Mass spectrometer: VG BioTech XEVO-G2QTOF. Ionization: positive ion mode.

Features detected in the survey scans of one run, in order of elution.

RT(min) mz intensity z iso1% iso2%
0.08 97.966 1.7e2 1 14 -
0.08 96.961 1.8e2 - - -
0.09 143.954 1.7e2 - - -
0.09 171.995 1.2e2 - - -
0.10 184.985 2.3e2 - - -
0.10 159.970 2.0e2 - - -
0.10 156.967 1.5e2 - - -
0.11 156.963 1.3e2 - - -
0.13 182.962 1.4e2 - - -
0.13 139.960 1.3e2 - - -
0.14 161.968 1.6e2 - - -
0.16 142.959 1.7e2 - - -
0.16 158.003 1.4e2 - - -
0.17 182.958 1.3e2 - - -
0.20 171.992 1.6e2 - - -
0.20 153.127 1.4e2 - - -
0.20 182.987 4.7e2 - - -
0.20 135.947 3.6e2 - - -
0.21 135.944 3.8e2 - - -
0.21 107.949 1.8e2 - - -
0.21 96.959 2.1e2 - - -
0.22 118.942 3.5e2 - - -
0.23 117.933 2.9e2 - - -
0.23 96.962 1.5e2 - - -
0.23 182.985 3.7e2 - - -
0.23 113.965 2.8e2 - - -
0.24 139.961 2.1e2 - - -
0.25 117.937 1.7e2 - - -
0.25 171.993 1.5e2 - - -
0.26 142.963 2.0e2 - - -
0.26 107.949 1.2e2 - - -
0.27 145.932 1.5e2 - - -
0.27 184.987 1.5e2 - - -
0.27 143.963 1.2e2 - - -
0.28 156.965 2.2e2 - - -
0.29 163.942 2.7e2 - - -
0.29 135.948 2.0e2 - - -
0.29 107.955 1.2e2 - - -
0.29 142.959 1.6e2 - - -
0.30 159.970 2.6e2 - - -
0.30 126.954 1.4e2 - - -
0.31 135.945 3.5e2 - - -
0.32 143.959 2.8e2 - - -
0.35 156.968 1.8e2 - - -
0.36 182.987 2.5e2 - - -
0.36 169.981 1.3e2 - - -
0.36 159.966 3.0e2 - - -
0.38 107.952 2.1e2 - - -
0.38 117.935 1.9e2 - - -
0.39 187.962 1.3e2 - - -
0.40 145.928 2.4e2 - - -
0.40 184.983 2.0e2 - - -
0.41 142.959 2.2e2 - - -
0.41 163.941 1.6e2 - - -
0.42 163.939 3.0e2 - - -
0.42 154.968 1.2e2 - - -
0.42 149.929 1.9e2 - - -
0.42 96.962 1.8e2 - - -
0.42 107.949 1.4e2 - - -
0.43 153.127 1.3e2 - - -
0.44 184.987 2.6e2 - - -
0.44 146.934 1.2e2 - - -
0.44 223.065 1.2e2 - - -
0.45 96.960 1.9e2 - - -
0.45 146.940 1.4e2 - - -
0.45 171.993 2.1e2 - - -
0.45 186.979 1.5e2 - - -
0.46 154.993 1.4e2 - - -
0.46 113.964 4.4e2 1 10 -
0.46 145.953 1.8e2 - - -
0.46 182.967 1.6e2 - - -
0.47 135.945 4.4e2 - - -
0.50 182.986 4.5e2 - - -
0.51 147.932 1.2e2 - - -
0.52 117.932 2.9e2 - - -
0.52 154.964 1.4e2 - - -
0.52 156.967 1.6e2 - - -
0.53 117.936 2.2e2 - - -
0.54 184.985 1.5e2 - - -
0.54 159.964 2.4e2 - - -
0.54 143.952 1.3e2 - - -
0.56 186.953 4.0e2 - - -
0.57 186.961 4.5e2 - - -
0.57 143.960 2.5e2 - - -
0.58 145.930 2.0e2 - - -
0.58 96.961 2.4e2 - - -
0.58 161.970 1.8e2 - - -
0.59 163.940 2.8e2 - - -
0.59 156.971 1.5e2 - - -
0.60 171.994 2.0e2 - - -
0.60 156.966 1.8e2 - - -
0.61 146.939 1.6e2 - - -
0.61 97.969 2.0e2 - - -
0.61 107.953 1.7e2 - - -
0.62 182.956 1.3e2 - - -
0.62 182.984 3.9e2 1 15 -
0.62 113.960 2.9e2 - - -
0.62 158.003 1.3e2 - - -
0.63 142.964 1.3e2 - - -
0.66 159.968 3.7e2 - - -
0.66 184.985 2.3e2 - - -
0.67 135.946 4.5e2 - - -
0.67 169.977 1.4e2 - - -
0.68 142.962 1.6e2 - - -
0.68 163.935 1.9e2 - - -
0.68 117.933 1.7e2 - - -
0.69 161.969 1.3e2 - - -
0.73 94.045 5.7e2 - - -
0.73 82.537 4.3e2 - - -
0.73 242.996 2.4e2 - - -
0.73 94.545 1.5e2 - - -
0.75 297.940 5.1e2 - - -
0.75 106.003 4.9e2 - - -
0.75 107.001 4.0e2 - - -
0.88 120.066 5.3e2 - - -
0.88 134.080 3.4e2 - - -
0.90 248.064 2.6e2 - - -
0.93 153.075 5.1e2 - - -
0.93 476.168 3.7e2 - - -
0.93 135.064 2.8e2 - - -
0.93 223.060 1.5e2 - - -
0.95 188.127 5.0e2 - - -
0.95 146.117 4.3e2 - - -
0.95 144.065 2.8e2 - - -
0.95 523.183 2.5e2 - - -
0.95 263.048 2.4e2 - - -
0.95 133.051 2.3e2 - - -
0.95 219.093 1.8e2 - - -
0.95 113.060 1.7e2 - - -
0.95 159.023 1.5e2 - - -
0.95 388.178 1.2e2 - - -
0.97 344.136 5.4e2 - - -
0.97 158.117 4.8e2 - - -
0.97 496.209 4.4e2 - - -
0.97 146.090 4.3e2 - - -
0.97 117.056 4.1e2 - - -
0.97 199.062 3.9e2 - - -
0.97 275.992 3.8e2 - - -
0.97 174.111 3.6e2 - - -
0.97 805.181 3.6e2 - - -
0.97 101.060 3.5e2 - - -
0.97 723.191 3.0e2 - - -
0.97 137.061 2.6e2 - - -
0.97 168.063 2.1e2 - - -
0.97 164.067 1.6e2 - - -
0.97 461.204 1.6e2 - - -
0.97 377.052 1.4e2 - - -
0.98 664.129 3.9e2 - - -
0.98 160.108 2.3e2 - - -
0.98 169.033 1.9e2 - - -
0.98 215.140 1.9e2 - - -
0.98 117.053 1.6e2 - - -
0.98 101.024 1.4e2 - - -
1.00 72.080 3.4e2 - - -
1.00 517.000 2.9e2 - - -
1.00 162.076 2.2e2 - - -
1.00 199.150 1.3e2 - - -
1.01 608.086 1.3e2 - - -
1.05 463.058 5.0e2 1 42 -
1.05 332.555 1.5e2 - - -
1.05 592.992 1.2e2 - - -
1.05 442.973 1.2e2 - - -
1.06 172.060 4.2e2 - - -
1.06 495.009 4.0e2 - - -
1.06 161.044 2.7e2 - - -
1.06 172.975 2.1e2 - - -
1.06 207.048 1.8e2 - - -
1.06 230.989 1.7e2 - - -
1.06 131.033 1.4e2 - - -
1.07 351.070 2.1e2 - - -
1.07 335.068 1.5e2 - - -
1.07 591.983 1.5e2 - - -
1.07 188.059 1.4e2 - - -
1.07 143.033 5.2e2 - - -
1.07 193.923 1.9e2 - - -
1.07 159.028 1.5e2 - - -
1.08 171.028 3.5e2 - - -
1.08 128.070 1.6e2 - - -
1.09 335.080 1.9e2 - - -
1.09 174.886 1.6e2 - - -
1.09 116.073 1.5e2 - - -
1.09 128.952 1.5e2 - - -
1.09 247.054 1.5e2 - - -
1.10 172.975 1.8e2 - - -
1.10 287.017 1.4e2 - - -
1.10 202.070 1.4e2 - - -
1.10 160.092 2.2e2 - - -
1.10 153.126 1.8e2 - - -
1.11 115.036 4.3e2 - - -
1.11 175.023 2.7e2 - - -
1.11 286.909 1.3e2 - - -
1.11 285.907 2.1e2 - - -
1.11 205.946 1.9e2 - - -
1.11 172.098 1.7e2 - - -
1.11 172.058 1.6e2 - - -
1.11 277.033 3.9e2 - - -
1.11 101.022 2.1e2 - - -
1.11 146.077 1.5e2 - - -
1.11 169.037 1.5e2 - - -
1.11 358.942 1.3e2 - - -
1.12 176.092 2.2e2 - - -
1.12 158.956 2.1e2 - - -
1.12 337.087 3.0e2 - - -
1.12 162.072 1.6e2 - - -
1.12 335.076 1.6e2 - - -
1.12 229.976 1.5e2 - - -
1.12 241.154 1.2e2 - - -
1.12 307.094 2.0e2 - - -
1.12 259.961 1.4e2 - - -
1.12 259.127 1.3e2 - - -
1.12 72.079 1.3e2 - - -
1.13 111.008 1.2e2 - - -
1.13 101.026 2.3e2 - - -
1.13 127.034 1.8e2 - - -
1.13 172.054 1.2e2 - - -
1.13 150.059 1.6e2 - - -
1.14 344.093 2.8e2 - - -
1.14 142.090 1.9e2 - - -
1.14 396.032 1.7e2 - - -
1.14 242.140 1.2e2 - - -
1.14 146.079 2.4e2 - - -
1.14 204.089 2.2e2 - - -
1.14 186.074 1.8e2 - - -
1.14 264.021 1.5e2 - - -
1.14 357.941 1.3e2 - - -
1.14 158.015 1.2e2 - - -
1.15 146.116 1.4e2 - - -
1.15 162.075 1.7e2 - - -
1.15 285.913 1.4e2 - - -
1.15 145.051 2.7e2 - - -
1.15 286.916 2.4e2 - - -
1.15 172.981 1.4e2 - - -
1.15 259.955 1.3e2 - - -
1.16 172.975 2.1e2 - - -
1.16 142.124 2.0e2 - - -
1.16 259.960 1.6e2 - - -
1.16 405.012 3.5e2 - - -
1.16 337.093 1.8e2 - - -
1.16 115.036 3.7e2 - - -
1.16 141.018 1.3e2 - - -
1.17 383.078 1.2e2 - - -
1.17 172.062 1.9e2 - - -
1.17 358.938 1.5e2 - - -
1.17 142.083 2.1e2 - - -
1.17 135.947 1.7e2 - - -
1.17 147.071 1.4e2 - - -
1.18 159.967 2.2e2 - - -
1.18 110.008 1.2e2 - - -
1.18 145.048 3.5e2 - - -
1.18 259.964 1.5e2 - - -
1.18 138.057 1.5e2 - - -
1.18 182.985 1.4e2 - - -
1.18 263.019 5.3e2 - - -
1.18 193.932 2.3e2 - - -
1.18 172.974 1.3e2 - - -
1.19 161.045 2.3e2 - - -
1.19 344.089 2.1e2 - - -
1.19 147.028 1.3e2 - - -
1.19 130.970 2.9e2 - - -
1.19 113.963 2.8e2 - - -
1.19 161.040 1.2e2 - - -
1.19 146.082 2.5e2 - - -
1.19 357.932 1.5e2 - - -
1.19 163.940 1.5e2 - - -
1.19 148.056 1.4e2 - - -
1.19 232.119 1.4e2 - - -
1.19 147.075 1.4e2 - - -
1.19 136.061 1.2e2 - - -
1.19 162.077 1.2e2 - - -
1.19 204.080 1.2e2 - - -
1.20 72.081 2.8e2 - - -
1.20 127.036 2.7e2 - - -
1.20 202.952 2.5e2 - - -
1.20 193.922 2.1e2 - - -
1.21 256.087 3.3e2 - - -
1.21 210.930 1.8e2 - - -
1.21 146.121 1.6e2 - - -
1.21 151.036 1.2e2 - - -
1.21 152.056 3.5e2 - - -
1.21 116.071 3.0e2 - - -
1.21 277.068 1.9e2 - - -
1.21 275.996 1.5e2 - - -
1.21 172.973 1.4e2 - - -
1.24 219.099 3.0e2 - - -
1.24 175.025 2.2e2 - - -
1.24 186.958 1.8e2 - - -
1.24 202.955 1.6e2 - - -
1.24 160.099 2.0e2 - - -
1.25 146.091 4.7e2 - - -
1.25 146.117 3.6e2 - - -
1.25 147.077 1.9e2 - - -
1.25 277.038 1.3e2 - - -
1.26 263.022 2.6e2 - - -
1.26 156.965 1.8e2 - - -
1.26 352.039 1.7e2 - - -
1.26 193.918 1.6e2 - - -
1.26 113.966 1.5e2 - - -
1.26 135.947 2.4e2 - - -
1.26 144.102 1.3e2 - - -
1.26 201.962 1.6e2 - - -
1.27 201.952 1.7e2 - - -
1.27 405.019 1.2e2 - - -
1.27 193.927 2.1e2 - - -
1.27 291.951 1.9e2 - - -
1.27 350.024 1.4e2 - - -
1.28 111.008 2.0e2 - - -
1.28 450.016 2.0e2 - - -
1.28 128.016 1.5e2 - - -
1.28 352.046 4.5e2 - - -
1.28 204.125 3.2e2 - - -
1.28 289.087 1.8e2 - - -
1.29 130.086 2.1e2 - - -
1.29 277.025 2.0e2 - - -
1.29 146.166 1.4e2 - - -
1.29 172.059 1.4e2 - - -
1.29 160.067 1.3e2 - - -
1.29 114.054 1.2e2 - - -
1.29 128.107 4.9e2 - - -
1.29 645.164 1.6e2 - - -
1.29 172.065 1.3e2 - - -
1.29 177.043 1.2e2 - - -
1.29 128.948 2.9e2 - - -
1.29 142.086 2.7e2 - - -
1.29 451.022 1.4e2 - - -
1.30 186.958 2.1e2 - - -
1.30 377.043 1.6e2 - - -
1.30 113.964 2.3e2 - - -
1.30 99.044 1.3e2 - - -
1.31 177.039 3.0e2 - - -
1.31 101.060 2.0e2 - - -
1.31 182.983 1.3e2 - - -
1.31 166.084 2.8e2 - - -
1.31 291.956 1.5e2 - - -
1.31 275.994 1.4e2 - - -
1.31 332.014 1.3e2 - - -
1.32 150.055 4.5e2 - - -
1.32 110.009 2.2e2 - - -
1.32 210.931 1.5e2 - - -
1.32 146.079 1.2e2 - - -
1.32 148.061 2.6e2 - - -
1.32 145.046 2.6e2 - - -
1.32 175.027 1.2e2 - - -
1.32 345.141 1.7e2 - - -
1.32 198.146 1.7e2 - - -
1.32 127.043 1.5e2 - - -
1.32 133.029 1.5e2 - - -
1.32 147.025 1.4e2 - - -
1.33 150.058 5.2e2 - - -
1.33 172.974 2.1e2 - - -
1.33 115.040 2.0e2 - - -
1.33 137.083 1.5e2 - - -
1.33 160.132 1.4e2 - - -
1.33 449.009 1.2e2 - - -
1.33 277.033 3.0e2 - - -
1.33 163.060 2.0e2 - - -
1.33 142.122 2.9e2 - - -
1.33 220.117 2.8e2 - - -
1.33 189.042 2.7e2 - - -
1.33 104.053 1.9e2 - - -
1.33 101.023 1.8e2 - - -
1.33 165.051 1.5e2 - - -
1.33 279.102 1.4e2 - - -
1.33 215.140 1.3e2 - - -
1.33 342.174 2.0e2 - - -
1.33 277.072 1.6e2 - - -
1.33 405.016 1.6e2 - - -
1.33 175.023 1.3e2 - - -
1.33 350.033 1.2e2 - - -
1.34 188.127 3.5e2 - - -
1.34 186.954 2.3e2 - - -
1.34 137.060 1.5e2 - - -
1.34 181.056 1.4e2 - - -
1.34 143.035 2.1e2 - - -
1.34 290.011 1.4e2 - - -
1.34 133.139 1.2e2 - - -
1.34 142.085 2.1e2 - - -
1.34 231.099 1.6e2 - - -
1.34 138.057 1.4e2 - - -
1.34 165.056 1.3e2 - - -
1.35 127.038 3.2e2 - - -
1.35 241.157 1.3e2 - - -
1.35 156.965 1.2e2 - - -
1.35 201.954 3.0e2 - - -
1.35 183.071 1.5e2 - - -
1.35 133.032 3.0e2 - - -
1.35 188.091 2.6e2 - - -
1.35 277.022 1.7e2 - - -
1.35 166.088 1.4e2 - - -
1.35 189.038 4.0e2 - - -
1.35 116.069 2.7e2 - - -
1.35 135.943 2.2e2 - - -
1.35 145.044 1.9e2 - - -
1.35 337.075 1.5e2 - - -
1.35 128.069 1.2e2 - - -
1.36 99.042 2.3e2 - - -
1.36 186.110 1.8e2 - - -
1.36 202.953 1.6e2 - - -
1.36 284.139 1.2e2 - - -
1.36 117.936 1.2e2 - - -
1.36 405.012 1.5e2 - - -
